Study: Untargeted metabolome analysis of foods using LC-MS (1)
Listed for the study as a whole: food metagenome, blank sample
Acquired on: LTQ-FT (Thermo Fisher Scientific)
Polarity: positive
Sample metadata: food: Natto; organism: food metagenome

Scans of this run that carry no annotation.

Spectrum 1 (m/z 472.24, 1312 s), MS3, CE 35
292.147  0.25; 310.239  1.00; 444.220  0.05; 454.169  0.83

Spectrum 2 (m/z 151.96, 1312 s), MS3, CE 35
110.173  0.74; 135.003  1.00

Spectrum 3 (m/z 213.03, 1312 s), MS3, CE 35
185.051  1.00

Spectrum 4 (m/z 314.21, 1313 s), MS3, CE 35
201.132  1.00; 212.989  0.03; 215.126  0.06; 229.268  0.09; 243.133  0.74; 267.211  0.06

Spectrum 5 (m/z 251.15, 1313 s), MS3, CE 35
109.985  0.17; 137.954  0.07; 166.047  0.41; 178.143  0.29; 206.047  0.14; 223.202  1.00; 234.138  0.48

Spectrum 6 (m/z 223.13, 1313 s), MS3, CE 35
68.320  0.03; 109.981  0.72; 137.937  0.54; 178.088  1.00; 206.185  1.00

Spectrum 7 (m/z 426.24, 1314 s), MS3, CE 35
196.032  0.03; 196.986  0.10; 209.243  0.04; 224.026  0.14; 230.221  0.11; 237.075  0.07; 250.267  0.05; 268.150  0.09; 283.218  0.07; 297.310  0.19; 308.187  0.03; 325.284  0.37; 327.236  0.11; 365.240  0.03; 382.239  1.00; 391.337  0.03; 408.305  0.31; 409.162  0.04

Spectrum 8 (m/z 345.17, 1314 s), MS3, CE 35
140.999  0.08; 159.245  0.05; 169.001  0.50; 226.168  0.44; 247.967  0.06; 258.050  0.13; 283.313  0.09; 309.018  0.04; 327.243  1.00

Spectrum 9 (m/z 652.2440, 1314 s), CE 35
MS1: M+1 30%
292.196  0.03; 310.196  0.12; 436.309  0.03; 454.193  0.09; 472.180  0.19; 598.299  0.14; 616.135  0.16; 634.187  1.00

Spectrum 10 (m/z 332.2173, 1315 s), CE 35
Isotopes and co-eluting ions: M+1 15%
147.032  0.03; 147.951  0.07; 184.995  0.17; 199.170  0.02; 213.006  1.00; 219.097  0.03; 227.051  0.14; 314.167  0.67; 323.293  0.03; 326.741  0.02

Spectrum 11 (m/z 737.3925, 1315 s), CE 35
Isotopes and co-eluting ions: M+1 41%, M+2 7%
349.311  0.02; 367.291  0.38; 480.336  0.09; 564.398  0.08; 582.474  0.07; 600.446  0.07; 608.371  0.02; 701.473  0.06; 719.438  1.00

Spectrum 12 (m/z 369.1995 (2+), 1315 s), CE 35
360.289  1.00; 480.262  0.03

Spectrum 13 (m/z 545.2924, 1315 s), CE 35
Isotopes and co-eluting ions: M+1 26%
199.048  0.06; 200.899  0.04; 223.101  0.03; 240.096  0.04; 258.043  0.13; 270.092  0.06; 276.111  0.12; 300.358  0.06; 329.171  0.10; 347.157  0.37; 371.188  0.16; 381.207  0.05; 399.157  1.00; 430.222  0.04; 510.357  0.05; 526.559  0.14; 527.347  0.27; 528.341  0.11

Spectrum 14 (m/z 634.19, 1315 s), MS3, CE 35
264.212  0.06; 274.182  0.06; 282.162  0.03; 292.185  0.43; 310.180  1.00; 436.253  0.31; 454.115  0.91; 472.249  0.95; 580.282  0.04; 598.260  0.87; 616.191  0.75

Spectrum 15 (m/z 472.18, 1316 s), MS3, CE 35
292.268  0.23; 310.219  0.69; 454.047  1.00

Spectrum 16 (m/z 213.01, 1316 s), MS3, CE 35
185.133  1.00

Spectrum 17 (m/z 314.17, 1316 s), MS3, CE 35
201.101  1.00; 213.170  0.03; 215.238  0.11; 225.170  0.02; 227.326  0.03; 229.155  0.08; 243.191  0.76; 267.378  0.02; 286.104  0.04

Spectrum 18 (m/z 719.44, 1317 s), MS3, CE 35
229.928  0.02; 234.155  0.02; 349.233  0.05; 353.267  0.03; 367.196  1.00; 378.279  0.06; 480.487  0.10; 489.565  0.03; 507.349  0.08; 536.645  0.02; 546.381  0.02; 564.433  0.56; 582.477  0.27; 600.378  0.02; 655.534  0.02; 683.418  0.13; 701.565  0.54; 704.042  0.07

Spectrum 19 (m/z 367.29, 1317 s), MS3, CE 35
156.014  0.18; 195.147  0.08; 212.045  0.02; 213.094  0.24; 230.134  0.21; 270.159  0.09; 280.219  0.26; 321.241  0.06; 349.206  1.00

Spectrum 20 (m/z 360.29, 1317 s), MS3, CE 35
128.930  0.05; 156.051  0.12; 194.956  0.03; 213.142  0.04; 222.115  0.14; 240.111  0.19; 240.887  0.05; 270.102  0.17; 280.166  0.04; 325.178  0.07; 335.361  0.60; 336.426  0.04; 337.291  0.06; 337.946  0.03; 349.312  0.14; 351.132  0.25; 351.772  0.13; 353.346  1.00

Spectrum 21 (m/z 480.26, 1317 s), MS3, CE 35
204.264  0.02; 251.990  0.25; 270.228  0.50; 297.343  0.05; 308.224  0.13; 343.309  0.19; 367.334  0.67; 393.264  0.10; 434.409  0.11; 462.300  1.00

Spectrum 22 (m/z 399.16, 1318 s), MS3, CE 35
171.016  0.21; 183.955  0.18; 189.144  0.02; 199.045  0.12; 201.035  0.29; 211.125  0.13; 229.133  0.12; 265.156  0.03; 270.170  0.24; 282.396  0.02; 298.192  0.03; 300.169  0.56; 310.199  0.15; 328.055  0.20; 336.285  0.04; 354.068  0.03; 371.154  1.00; 381.119  0.09

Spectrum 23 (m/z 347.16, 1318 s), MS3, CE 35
103.357  0.04; 129.938  0.12; 146.943  1.00; 200.963  0.10; 227.255  0.03; 329.202  0.51

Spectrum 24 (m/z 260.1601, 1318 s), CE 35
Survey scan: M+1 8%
146.981  0.02; 242.235  1.00; 243.120  0.68; 251.723  0.02

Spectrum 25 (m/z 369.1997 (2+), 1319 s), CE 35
360.309  1.00; 480.308  0.03

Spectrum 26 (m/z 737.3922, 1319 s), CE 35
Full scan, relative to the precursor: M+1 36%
349.328  0.02; 367.213  0.38; 480.321  0.09; 564.496  0.09; 582.388  0.08; 600.413  0.07; 608.478  0.02; 701.470  0.05; 719.473  1.00

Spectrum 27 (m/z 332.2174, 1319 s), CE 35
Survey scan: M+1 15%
147.086  0.02; 148.016  0.21; 157.097  0.05; 185.087  0.36; 213.094  1.00; 219.085  0.05; 227.084  0.13; 314.200  0.76; 322.926  0.06

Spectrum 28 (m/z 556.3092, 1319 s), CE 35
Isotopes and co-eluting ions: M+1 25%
226.097  0.04; 341.030  0.03; 358.293  1.00; 369.235  0.03; 424.346  0.04; 442.356  0.06; 538.544  0.03; 539.401  0.20

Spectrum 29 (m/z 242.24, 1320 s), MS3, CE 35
82.901  0.11; 129.038  0.05; 196.153  1.00; 224.161  0.05

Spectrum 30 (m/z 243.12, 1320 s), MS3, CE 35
132.023  0.13; 197.040  1.00; 225.018  0.71

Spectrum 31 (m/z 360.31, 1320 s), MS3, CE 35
128.869  0.03; 156.106  0.06; 195.144  0.04; 213.154  0.06; 222.158  0.18; 223.076  0.03; 230.169  0.05; 240.218  0.36; 249.156  0.04; 270.165  0.21; 280.238  0.05; 325.046  0.07; 335.296  0.67; 337.293  0.11; 342.252  0.07; 349.163  0.13; 351.309  0.36; 353.302  1.00

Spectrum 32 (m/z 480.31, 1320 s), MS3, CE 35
155.091  0.07; 156.057  0.03; 235.086  0.08; 270.105  0.19; 297.091  0.10; 308.359  0.03; 343.282  0.27; 367.307  0.23; 444.436  0.09; 445.478  0.19; 462.383  1.00

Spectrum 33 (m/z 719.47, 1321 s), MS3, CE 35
213.008  0.02; 229.957  0.04; 270.096  0.02; 280.156  0.02; 349.226  0.07; 367.281  1.00; 378.160  0.05; 480.418  0.18; 507.372  0.06; 536.414  0.08; 547.498  0.02; 564.383  0.33; 582.429  0.30; 673.446  0.04; 683.600  0.06; 701.526  0.62

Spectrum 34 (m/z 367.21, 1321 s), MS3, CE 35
155.430  0.05; 156.094  0.30; 195.120  0.07; 213.177  0.30; 230.131  0.18; 270.199  0.15; 280.130  0.29; 321.295  0.08; 349.198  1.00

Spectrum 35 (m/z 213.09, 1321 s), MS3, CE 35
185.023  1.00

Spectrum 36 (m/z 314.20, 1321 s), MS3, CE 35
185.022  0.06; 201.108  1.00; 213.109  0.02; 215.204  0.05; 229.072  0.08; 243.213  0.60; 267.395  0.02

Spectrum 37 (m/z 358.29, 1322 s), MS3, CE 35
198.038  0.02; 226.101  1.00; 243.030  0.03; 261.063  0.07; 340.176  0.03; 341.239  0.55

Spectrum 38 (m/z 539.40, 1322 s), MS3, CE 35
254.147  0.08; 255.315  0.04; 261.140  0.04; 280.239  0.04; 341.239  0.06; 352.226  0.29; 368.250  0.04; 369.410  0.13; 407.344  0.04; 424.476  0.18; 450.650  0.04; 467.481  1.00; 468.445  0.04; 479.300  0.05; 494.385  0.26; 511.453  0.35; 521.357  0.06; 522.370  0.47

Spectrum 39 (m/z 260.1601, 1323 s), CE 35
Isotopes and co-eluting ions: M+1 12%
242.162  1.00; 243.167  0.87

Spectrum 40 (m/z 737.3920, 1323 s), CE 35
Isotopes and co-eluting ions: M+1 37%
367.337  0.42; 371.268  0.02; 480.302  0.12; 564.411  0.04; 582.388  0.07; 600.352  0.05; 701.409  0.06; 719.478  1.00

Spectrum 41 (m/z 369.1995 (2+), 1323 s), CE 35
353.270  0.02; 360.318  1.00; 480.366  0.03

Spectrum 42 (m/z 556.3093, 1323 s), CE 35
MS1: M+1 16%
226.074  0.05; 358.192  1.00; 369.295  0.06; 424.311  0.07; 442.316  0.11; 537.258  0.02; 538.412  0.05; 539.412  0.42

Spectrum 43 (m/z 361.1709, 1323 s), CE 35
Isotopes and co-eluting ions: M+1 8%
175.030  0.14; 212.948  0.05; 223.167  0.02; 227.982  0.03; 228.987  0.02; 230.091  0.10; 244.021  0.04; 285.185  0.09; 286.225  0.03; 297.196  0.14; 304.288  0.03; 325.096  0.43; 338.271  0.02; 343.074  1.00; 344.076  0.05; 351.759  0.03

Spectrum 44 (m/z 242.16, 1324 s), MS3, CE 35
82.934  0.11; 129.038  0.05; 196.160  1.00; 224.078  0.05

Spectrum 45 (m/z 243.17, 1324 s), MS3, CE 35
132.045  0.10; 197.076  1.00; 224.989  0.82

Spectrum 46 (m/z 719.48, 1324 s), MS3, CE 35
230.175  0.05; 280.215  0.08; 331.303  0.03; 349.310  0.07; 353.998  0.05; 367.238  1.00; 378.251  0.04; 444.175  0.03; 480.456  0.14; 489.445  0.03; 507.449  0.04; 536.210  0.10; 546.609  0.02; 564.320  0.46; 582.473  0.42; 673.356  0.09; 683.470  0.07; 701.498  0.68

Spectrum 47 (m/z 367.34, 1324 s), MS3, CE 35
109.996  0.07; 156.098  0.15; 178.097  0.03; 212.198  0.09; 213.150  0.41; 230.096  0.35; 270.004  0.20; 274.155  0.05; 280.200  0.24; 320.586  0.03; 321.336  0.17; 332.144  0.03; 349.244  1.00

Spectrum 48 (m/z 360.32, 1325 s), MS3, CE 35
155.983  0.11; 212.997  0.05; 222.168  0.11; 240.161  0.28; 249.187  0.05; 270.150  0.17; 280.138  0.06; 308.311  0.04; 321.236  0.02; 325.141  0.10; 335.273  0.55; 337.369  0.06; 342.258  0.04; 349.288  0.12; 351.205  0.24; 351.826  0.09; 353.229  1.00; 354.333  0.03

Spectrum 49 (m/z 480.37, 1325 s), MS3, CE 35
211.203  0.03; 212.214  0.07; 251.330  0.07; 270.220  0.10; 297.180  0.05; 325.190  0.03; 343.110  0.21; 344.112  0.11; 349.206  0.14; 367.243  0.26; 371.817  0.04; 393.444  0.12; 401.328  0.12; 445.369  0.28; 462.308  1.00

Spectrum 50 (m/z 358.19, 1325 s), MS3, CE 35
198.160  0.04; 226.014  1.00; 244.153  0.04; 261.146  0.05; 340.172  0.04; 341.204  0.46

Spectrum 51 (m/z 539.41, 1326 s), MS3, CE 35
212.178  0.04; 237.146  0.04; 254.345  0.09; 255.225  0.03; 351.292  0.04; 352.250  0.25; 363.297  0.04; 369.231  0.11; 424.316  0.17; 467.474  1.00; 468.507  0.03; 479.132  0.03; 480.386  0.04; 494.300  0.18; 497.355  0.03; 511.399  0.35; 521.249  0.05; 522.337  0.44

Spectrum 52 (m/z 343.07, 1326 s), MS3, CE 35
128.946  0.03; 175.116  0.24; 297.194  0.26; 325.067  1.00; 326.070  0.03

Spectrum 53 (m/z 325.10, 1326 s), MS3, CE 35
208.114  0.03; 279.281  0.02; 297.068  1.00

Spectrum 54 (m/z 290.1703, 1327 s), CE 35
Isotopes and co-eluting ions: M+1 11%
156.074  0.07; 271.183  0.02; 272.146  1.00

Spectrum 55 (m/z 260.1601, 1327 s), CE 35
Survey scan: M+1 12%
242.162  1.00; 243.102  0.78

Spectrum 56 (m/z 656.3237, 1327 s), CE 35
226.092  0.05; 323.303  0.03; 355.277  0.10; 394.266  0.03; 422.325  0.13; 442.317  0.04; 443.279  0.05; 452.405  0.05; 460.260  0.61; 523.322  0.05; 533.256  0.03; 534.254  0.03; 539.290  0.03; 551.325  0.72; 557.398  1.00; 619.773  0.02; 638.299  0.27; 639.473  0.04

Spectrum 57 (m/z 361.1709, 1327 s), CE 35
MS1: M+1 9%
147.147  0.02; 175.111  0.15; 212.959  0.06; 227.978  0.03; 230.088  0.09; 241.144  0.02; 244.089  0.05; 285.144  0.09; 297.068  0.18; 304.196  0.02; 325.081  0.48; 338.214  0.03; 343.052  1.00; 344.223  0.04

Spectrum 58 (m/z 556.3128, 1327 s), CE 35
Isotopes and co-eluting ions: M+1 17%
226.038  0.05; 358.308  1.00; 369.205  0.09; 386.313  0.04; 424.415  0.09; 442.377  0.17; 537.492  0.02; 538.580  0.09; 539.412  0.80; 540.259  0.03

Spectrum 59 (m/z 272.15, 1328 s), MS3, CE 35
158.997  1.00; 254.130  0.03

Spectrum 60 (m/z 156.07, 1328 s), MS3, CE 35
70.029  0.12; 71.933  0.09; 76.017  0.09; 86.111  0.09; 100.023  1.00; 113.941  0.11; 128.180  0.14; 136.288  0.05; 137.998  0.18
